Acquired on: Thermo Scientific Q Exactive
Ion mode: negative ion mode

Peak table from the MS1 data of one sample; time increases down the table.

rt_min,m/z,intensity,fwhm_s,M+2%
9.84,74.962,5.6e4,16,-
9.84,189.954,5.2e4,17,-
9.87,141.070,9.5e4,17,-
9.87,243.062,6.6e4,11,-
9.87,190.120,5.5e4,27,-
9.87,194.955,5.1e4,25,-
9.87,204.970,4.9e4,23,-
9.87,180.925,4.2e4,38,-
9.89,139.015,1.1e5,18,-
9.91,158.939,1.0e5,20,-
9.91,176.983,5.5e4,18,-
9.94,140.964,5.9e4,17,-
9.96,85.999,1.1e5,25,-
9.96,140.963,1.0e5,58,-
9.96,147.031,9.7e4,56,-
9.96,127.001,7.0e4,25,-
9.96,240.964,4.8e4,18,-
9.99,122.033,2.1e5,437,-
9.99,235.072,1.7e5,24,-
9.99,192.958,1.5e5,59,-
9.99,256.995,8.8e4,16,-
9.99,152.996,8.0e4,14,-
9.99,176.981,7.6e4,55,-
9.99,139.087,6.1e4,13,-
9.99,236.992,5.8e4,20,-
9.99,152.035,5.3e4,21,-
9.99,240.996,4.5e4,13,-
9.99,231.018,4.4e4,9,-
10.01,132.982,1.6e5,25,-
10.01,299.006,1.2e5,18,-
10.01,234.975,8.8e4,21,-
10.01,190.026,8.4e4,32,-
10.01,189.041,8.2e4,28,-
10.01,174.056,7.8e4,18,-
10.01,123.989,7.5e4,23,-
10.01,190.051,6.6e4,20,-
10.01,278.000,5.8e4,20,-
10.01,122.025,5.7e4,20,-
10.01,166.014,5.7e4,28,-
10.01,250.981,5.2e4,17,-
10.01,183.069,4.7e4,24,-
10.03,95.025,2.6e5,65,-
10.03,154.947,2.6e5,46,-
10.03,196.994,2.0e5,24,-
10.03,196.025,1.5e5,41,-
10.03,105.038,1.4e5,41,-
10.03,219.077,1.3e5,20,-
10.03,223.020,8.9e4,21,-
10.03,283.028,8.3e4,21,-
10.03,221.030,6.4e4,21,-
10.03,173.957,5.7e4,31,-
10.03,162.019,5.4e4,23,-
10.03,113.024,5.2e4,39,-
10.03,164.035,5.0e4,17,-
10.03,374.992,4.6e4,11,-
10.06,105.989,4.4e5,42,-
10.06,109.040,2.8e5,73,-
10.06,135.971,2.7e5,70,-
10.06,130.051,1.3e5,10,-
10.06,221.104,6.6e4,24,-
10.06,124.051,6.3e4,15,-
10.06,145.040,4.7e4,24,-
10.06,167.071,4.4e4,24,-
10.08,123.048,1.5e5,37,-
10.08,150.948,9.7e4,31,-
10.08,200.023,9.7e4,44,-
10.08,232.979,9.6e4,25,-
10.08,165.022,5.7e4,13,-
10.08,214.083,5.5e4,25,-
10.08,213.015,4.8e4,30,-
10.10,224.165,4.3e5,37,-
10.10,74.024,1.4e5,11,-
10.10,166.051,6.6e4,24,-
10.10,216.900,6.1e4,28,-
10.10,227.058,6.0e4,27,-
10.10,235.181,5.5e4,24,-
10.10,123.020,5.3e4,21,-
10.10,84.009,4.9e4,20,-
10.13,150.056,1.4e5,16,-
10.13,87.020,1.4e5,34,-
10.13,294.093,8.1e4,25,-
10.13,112.040,6.0e4,27,-
10.13,144.066,6.0e4,38,-
10.13,168.914,5.0e4,44,-
10.13,157.050,5.0e4,42,-
10.13,153.922,4.8e4,57,-
10.13,149.969,4.7e4,18,-
10.13,158.989,4.7e4,23,-
10.13,203.029,4.3e4,20,-
10.13,219.977,4.1e4,18,-
10.15,168.066,3.7e5,31,-
10.15,286.088,2.2e5,18,-
10.15,224.803,2.0e5,13,-
10.15,215.065,1.9e5,17,-
10.15,289.080,1.2e5,20,-
10.15,114.019,8.8e4,31,-
10.15,267.090,7.9e4,28,-
10.15,136.040,7.5e4,83,-
10.15,226.120,7.2e4,17,-
10.15,273.099,6.1e4,14,-
10.15,270.126,6.0e4,11,-
10.15,118.051,4.4e4,14,-
10.15,171.831,4.4e4,15,-
10.15,327.181,4.3e4,28,-
10.17,213.093,2.0e5,18,-
10.17,233.056,2.0e5,18,-
10.17,338.164,1.7e5,14,-
10.17,169.833,1.6e5,17,-
10.17,88.004,1.2e5,29,-
10.17,137.024,9.4e4,149,-
10.17,251.111,8.7e4,15,-
10.17,382.117,8.3e4,10,-
10.17,254.143,7.7e4,13,-
10.17,354.102,6.5e4,13,-
10.17,180.037,5.8e4,44,-
10.17,247.069,4.6e4,18,-
10.20,170.080,2.6e5,20,-
10.20,136.861,1.7e5,18,-
10.20,314.155,1.2e5,17,-
10.20,399.142,9.5e4,17,-
10.20,264.032,9.5e4,17,-
10.20,157.872,9.5e4,45,-
10.20,423.286,6.6e4,15,-
10.22,219.020,4.0e5,12,-
10.22,317.139,3.3e5,15,-
10.22,155.874,2.8e5,55,-
10.22,167.836,2.0e5,15,-
10.22,221.018,1.8e5,11,-
10.22,414.246,1.6e5,11,-
10.22,299.138,1.3e5,12,-
10.22,355.093,1.0e5,21,-
10.22,227.986,9.9e4,11,-
10.22,171.832,9.0e4,11,-
10.22,304.052,7.3e4,11,-
10.22,254.076,7.3e4,10,-
10.22,470.215,6.1e4,8,-
10.22,134.024,5.4e4,28,-
10.24,146.908,4.1e5,55,-
10.24,343.172,3.9e5,14,12
10.24,246.066,3.7e5,20,-
10.24,430.223,3.3e5,11,-
10.24,188.046,3.0e5,17,-
10.24,336.148,2.5e5,15,-
10.24,269.121,2.0e5,14,-
10.24,224.803,1.9e5,15,-
10.24,227.075,1.7e5,14,-
10.24,306.049,1.6e5,17,-
10.24,228.064,1.5e5,17,-
10.24,328.069,1.4e5,22,-
10.24,365.166,1.3e5,14,-
10.24,214.069,1.2e5,17,-
10.24,137.035,1.2e5,22,-
10.24,221.800,1.2e5,12,-
10.24,222.021,1.2e5,18,-
10.24,512.226,1.0e5,11,-
10.24,377.122,1.0e5,8,-
10.24,335.105,8.3e4,11,-
10.24,274.096,8.2e4,14,-
10.24,323.156,7.1e4,12,-
10.24,172.098,5.6e4,12,-
10.24,453.191,5.2e4,10,-
10.24,112.015,4.4e4,32,-
10.27,116.934,4.7e5,34,-
10.27,269.125,4.3e5,15,-
10.27,285.157,4.1e5,15,-
10.27,117.019,4.0e5,63,-
10.27,147.946,3.6e5,93,-
10.27,204.055,2.5e5,21,-
10.27,119.035,1.9e5,54,-
10.27,148.906,1.6e5,35,-
10.27,270.119,1.3e5,17,-
10.27,214.833,1.3e5,20,-
10.27,180.041,1.0e5,21,-
10.27,190.043,1.0e5,12,-
10.27,215.015,9.9e4,34,-
10.27,441.153,9.5e4,18,-
10.27,118.969,8.9e4,90,-
10.27,138.860,7.4e4,12,-
10.27,308.044,6.8e4,14,-
10.27,136.991,6.6e4,41,-
10.27,105.979,6.1e4,25,-
10.27,192.030,5.3e4,35,-
10.27,309.170,4.8e4,27,-
10.27,157.871,4.7e4,28,-
10.29,146.045,2.9e5,8,-
10.29,212.834,1.6e5,21,-
10.29,151.040,1.0e5,25,-
10.29,226.801,9.9e4,15,-
10.29,124.905,8.2e4,15,-
10.29,124.004,6.1e4,15,-
10.29,122.024,5.4e4,8,-
10.29,181.035,5.4e4,32,-
10.29,171.020,4.9e4,10,-
10.29,216.830,4.9e4,14,-
10.29,156.912,4.3e4,37,-
10.31,252.083,1.0e5,20,-
10.31,103.956,1.0e5,17,-
10.31,370.079,9.2e4,25,-
10.31,102.019,8.9e4,8,-
10.31,288.085,8.5e4,20,-
